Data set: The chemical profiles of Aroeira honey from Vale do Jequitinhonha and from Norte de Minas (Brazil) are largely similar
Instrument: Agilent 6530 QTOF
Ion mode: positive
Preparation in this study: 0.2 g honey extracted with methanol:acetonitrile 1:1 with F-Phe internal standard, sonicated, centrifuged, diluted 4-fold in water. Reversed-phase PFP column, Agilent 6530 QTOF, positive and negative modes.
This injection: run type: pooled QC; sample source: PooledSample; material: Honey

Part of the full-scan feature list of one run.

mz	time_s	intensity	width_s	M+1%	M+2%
125.024	150	4.8e3	6	-	-
137.060	150	4.6e3	5	-	-
119.050	150	4.4e3	4	-	-
107.050	150	4.1e3	5	-	-
189.055	150	4.0e3	5	-	-
153.054	150	3.9e3	7	-	-
559.166	150	3.2e3	5	-	-
369.116	150	3.1e3	5	-	-
255.094	150	3.1e3	4	-	-
291.040	150	3.0e3	5	-	-
129.053	150	3.0e3	6	-	-
405.140	150	2.6e3	3	-	-
179.070	150	2.6e3	6	-	-
133.065	150	2.5e3	5	-	-
208.064	150	2.5e3	4	-	-
175.040	150	2.3e3	5	-	-
173.046	150	2.2e3	5	-	-
565.179	150	1.9e3	4	-	-
125.062	150	1.9e3	6	-	-
333.091	150	1.8e3	4	-	-
455.117	150	1.7e3	3	-	-
143.031	150	1.6e3	6	-	-
105.071	150	1.6e3	6	-	-
179.034	150	1.6e3	4	-	-
891.294	150	1.5e3	5	-	-
167.070	150	1.5e3	9	-	-
523.143	150	1.4e3	4	-	-
479.046	150	1.4e3	3	-	-
103.055	150	1.3e3	4	-	-
685.197	150	1.2e3	5	-	-
205.051	150	4.6e3	4	-	-
729.245	150	4.2e3	4	35	-
282.117	150	4.0e3	5	-	-
541.153	150	3.7e3	5	36	-
121.029	150	3.2e3	8	-	-
121.063	150	3.1e3	5	-	-
113.024	150	2.8e3	5	-	-
351.109	150	2.3e3	4	-	-
721.219	150	2.1e3	4	-	-
213.080	150	1.6e3	7	-	-
492.141	150	1.4e3	6	-	-
187.060	150	1.4e3	6	-	-
151.074	150	1.4e3	3	-	-
463.070	150	1.3e3	3	-	-
883.270	150	1.3e3	2	-	-
120.065	150	1.2e3	4	-	-
631.217	150	1.2e3	3	-	-
126.030	150	1.2e3	6	-	-
513.160	150	1.1e3	4	-	-
197.082	150	1.1e3	3	-	-
161.061	151	3.7e3	6	-	-
901.283	151	3.1e3	5	48	-
811.272	151	1.9e3	6	-	-
1063.333	151	1.9e3	5	-	-
132.102	151	1.2e3	3	-	-
821.163	151	1.2e3	6	-	-
261.099	151	1.1e3	5	-	-
218.101	151	1.1e3	7	-	-
277.107	151	1.2e3	3	-	-
276.109	152	4.4e3	4	-	-
666.245	152	3.6e3	9	-	-
296.134	152	3.2e3	4	-	-
653.190	152	2.2e3	6	-	-
186.076	152	2.0e3	15	-	-
126.055	152	1.7e3	11	-	-
444.172	152	1.3e3	8	-	-
100.077	152	1.9e3	4	-	-
797.234	152	1.6e3	6	-	-
230.103	152	1.2e3	8	-	-
1157.360	153	3.4e3	5	50	44
158.118	153	2.3e3	4	-	-
1319.413	153	2.1e3	6	56	64
150.028	153	1.6e3	6	-	-
1481.463	153	1.5e3	4	50	-
361.082	153	1.2e3	4	-	-
828.300	153	1.2e3	6	-	-
133.050	153	1.1e3	6	-	-
144.102	153	1.8e3	4	-	-
264.143	153	1.4e3	3	-	-
187.069	153	1.3e3	5	-	-
470.187	153	1.2e3	5	-	-
308.135	154	1.9e3	5	-	-
1010.306	154	1.9e3	7	88	-
923.012	154	1.7e3	8	-	-
1015.299	154	1.6e3	4	-	-
1018.294	154	1.6e3	4	75	-
185.043	154	4.5e3	4	-	-
374.167	154	4.0e3	7	-	-
605.679	154	3.3e3	4	-	-
228.087	154	2.7e3	3	-	-
622.170	154	2.7e3	4	55	-
289.055	154	2.6e3	4	-	-
114.056	154	2.6e3	11	-	-
166.055	154	2.4e3	5	-	-
210.076	154	2.3e3	5	-	-
929.283	154	2.2e3	6	70	-
848.254	154	2.0e3	7	77	-
364.091	154	1.9e3	3	-	-
1181.364	154	1.9e3	5	85	-
1100.338	154	1.8e3	8	116	-
